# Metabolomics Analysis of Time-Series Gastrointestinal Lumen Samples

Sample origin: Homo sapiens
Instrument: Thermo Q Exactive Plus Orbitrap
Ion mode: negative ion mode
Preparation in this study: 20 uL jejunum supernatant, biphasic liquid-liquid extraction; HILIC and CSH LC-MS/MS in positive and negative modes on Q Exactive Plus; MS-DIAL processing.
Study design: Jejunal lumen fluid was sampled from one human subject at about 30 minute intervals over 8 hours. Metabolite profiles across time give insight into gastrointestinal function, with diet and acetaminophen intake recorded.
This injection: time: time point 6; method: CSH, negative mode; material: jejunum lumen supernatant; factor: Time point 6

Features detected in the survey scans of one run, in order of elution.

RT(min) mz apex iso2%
0.07 141.0151 3.8e6 -
0.12 141.0150 3.5e6 -
0.14 154.9455 2.1e6 -
0.16 141.0151 3.6e6 -
0.25 141.0153 3.4e6 -
0.25 212.1274 1.1e6 -
0.25 154.9456 2.2e6 -
0.34 141.0151 3.7e6 -
0.36 367.2421 9.4e5 42
0.37 230.0113 1.0e7 4
0.37 353.0861 8.7e6 -
0.37 191.0544 3.4e6 -
0.37 197.0300 2.6e6 -
0.37 359.0754 2.2e6 -
0.37 179.0333 1.8e6 -
0.37 167.0193 1.5e6 -
0.37 369.0267 1.2e6 -
0.37 415.0322 1.0e6 -
0.37 330.0449 8.7e5 -
0.37 182.0303 8.2e5 -
0.37 137.0209 7.5e5 -
0.37 123.9003 7.2e5 -
0.37 195.0508 6.7e5 -
0.37 274.9854 1.4e6 -
0.37 189.0024 1.1e6 -
0.37 197.8064 8.3e5 -
0.37 195.8092 7.3e5 -
0.38 259.0268 2.6e6 -
0.38 380.9903 2.1e6 -
0.38 188.9846 7.9e5 -
0.38 261.0061 7.0e5 -
0.39 464.2992 4.6e7 5
0.39 448.3046 2.3e7 4
0.39 367.0110 2.0e6 -
0.39 352.0843 1.7e6 -
0.39 377.0837 1.1e6 -
0.39 446.2888 1.0e6 -
0.39 229.0162 8.8e5 -
0.39 378.0998 7.5e5 -
0.39 413.1621 7.5e5 -
0.39 498.2871 3.0e7 2
0.39 217.0468 2.1e7 33
0.39 514.2818 1.7e7 -
0.39 209.0622 2.3e6 -
0.39 227.0529 1.6e6 -
0.39 229.0686 1.6e6 -
0.39 311.1670 1.5e6 -
0.39 212.0854 1.5e6 -
0.39 325.1826 1.5e6 -
0.39 496.2717 9.0e5 -
0.39 207.0464 8.1e5 -
0.39 114.9345 8.1e5 -
0.39 279.0877 7.6e5 -
0.39 630.3826 7.0e5 -
0.40 371.1345 2.0e7 -
0.40 215.0311 1.4e7 31
0.40 370.1382 5.4e6 -
0.40 391.2866 4.6e6 -
0.40 341.1071 2.4e6 -
0.40 623.1589 2.1e6 -
0.40 373.0311 1.9e6 37
0.40 427.1242 1.4e6 -
0.40 207.0666 1.4e6 -
0.40 273.0369 1.4e6 -
0.40 212.1305 1.3e6 -
0.40 285.0439 1.1e6 -
0.40 401.1281 1.0e6 -
0.40 213.0154 7.2e5 -
0.40 347.0519 6.9e5 -
0.40 241.0915 6.8e5 -
0.41 181.0700 1.1e8 1
0.41 369.1189 2.7e7 -
0.41 367.1033 9.7e6 -
0.41 179.0545 7.8e6 1
0.41 368.1226 6.6e6 -
0.41 237.0601 3.6e6 -
0.41 477.1015 3.6e6 -
0.41 366.1070 2.3e6 -
0.41 226.9949 2.3e6 -
0.41 311.0757 2.2e6 -
0.41 161.0438 1.9e6 -
0.41 163.0594 1.7e6 -
0.41 289.0702 1.4e6 -
0.41 143.0332 1.4e6 -
0.41 177.0387 1.1e6 -
0.41 227.0757 9.2e5 -
0.41 283.0283 8.4e5 -
0.41 131.0332 8.2e5 -
0.41 228.9918 7.5e5 -
0.41 339.1083 6.9e5 -
0.41 337.0929 6.7e5 -
0.41 119.0332 6.7e5 -
0.42 269.0865 4.7e6 -
0.42 335.0392 4.2e6 -
0.42 305.0499 4.1e6 16
0.42 217.0015 3.9e6 -
0.42 271.1022 2.8e6 -
0.42 309.0601 2.1e6 -
0.42 165.0401 1.8e6 -
0.42 147.0281 1.6e6 -
0.42 397.0754 1.5e6 -
0.42 130.0855 1.5e6 -
0.42 337.0550 1.5e6 -
0.42 173.0075 1.4e6 -
0.42 383.0601 1.3e6 -
0.42 142.9968 1.3e6 -
0.42 129.0175 1.3e6 -
0.42 127.0383 9.3e5 -
0.42 289.0553 9.0e5 -
0.42 299.1023 8.4e5 -
0.42 164.0699 7.7e5 -
0.42 164.0336 7.1e5 -
0.42 355.0865 6.8e5 -
0.42 229.0340 6.8e5 -
0.43 141.0151 1.5e7 -
0.43 171.1009 1.0e6 -
0.43 205.0509 9.0e5 -
0.45 464.2992 2.7e7 5
0.45 514.2818 5.4e6 6
0.45 446.2890 8.8e5 -
0.45 142.0185 7.0e5 -
0.45 546.3023 7.0e5 -
0.45 150.0542 4.2e7 -
0.45 221.1167 5.2e6 -
0.45 175.0230 1.1e6 -
0.45 628.3673 7.4e5 -
0.46 448.3045 8.6e7 4
0.46 498.2871 4.1e7 4
0.47 193.0489 1.6e6 -
0.47 530.3073 1.4e6 -
0.47 212.0169 1.4e6 -
0.48 556.3285 3.4e6 -
0.48 293.1744 7.0e5 -
0.51 154.9456 1.6e6 -
0.51 158.0594 9.1e5 -
0.52 212.0142 9.7e5 -
0.52 515.3024 9.7e5 -
0.53 482.2923 2.4e6 -
0.53 432.3097 7.0e5 -
0.53 174.9521 1.0e6 -
0.54 212.0826 2.3e6 -
0.54 212.1328 1.0e6 -
0.55 339.2635 1.1e7 2
0.56 212.1281 1.2e6 -
0.57 212.0684 2.9e6 -
0.58 535.3074 8.8e5 -
0.59 154.9456 1.9e6 -
0.59 277.1795 7.4e6 -
0.60 265.1467 4.4e6 4
0.60 232.9233 1.2e6 -
0.62 297.1515 7.9e6 4
0.63 212.1320 1.1e6 -
0.63 212.0196 8.9e5 -
0.66 172.9562 3.3e6 -
0.66 313.1796 1.2e6 -
0.68 431.2185 8.1e5 -
0.68 395.2419 8.0e5 -
0.70 154.9456 2.1e6 -
0.72 311.1672 2.0e7 4
0.74 595.2865 1.4e6 -
0.74 295.2263 7.8e5 -
0.75 229.1795 9.0e5 -
0.76 325.1826 3.4e7 4
0.76 293.1778 3.6e6 -
0.76 571.2863 3.1e6 -
0.76 293.2108 1.6e6 -
0.76 499.1474 8.7e5 -
0.77 212.0198 1.0e6 -
0.78 212.1320 1.2e6 -
0.84 141.0152 3.9e6 -
0.85 212.1278 1.2e6 -
0.87 154.9457 2.2e6 -
0.90 212.1322 1.1e6 -
0.90 212.0194 9.3e5 -
0.90 325.1828 2.7e6 5
0.92 212.1270 8.9e5 -
0.98 212.0204 7.0e5 -
0.99 212.1299 1.3e6 -
1.01 154.9457 2.3e6 -
1.01 212.0140 9.4e5 -
1.03 140.9996 6.6e5 -
1.04 552.3285 1.1e6 -
1.04 339.1983 1.0e6 -
1.08 208.9333 1.4e6 -
1.08 333.2269 1.0e6 -
1.09 141.0152 3.8e6 -
1.13 212.1269 8.4e5 -
1.14 212.1302 1.2e6 -
1.17 578.3441 3.5e6 7
1.17 212.0174 1.3e6 -
1.18 154.9457 2.5e6 -
1.18 476.2762 2.0e6 -
1.21 212.0139 8.8e5 -
1.27 464.2761 5.7e6 4
1.30 212.1270 8.2e5 -
1.30 210.9303 6.7e5 -
1.35 212.0140 7.6e5 -
1.39 299.2002 9.7e6 3
1.39 301.2159 8.2e6 3
1.39 395.1877 8.4e5 36
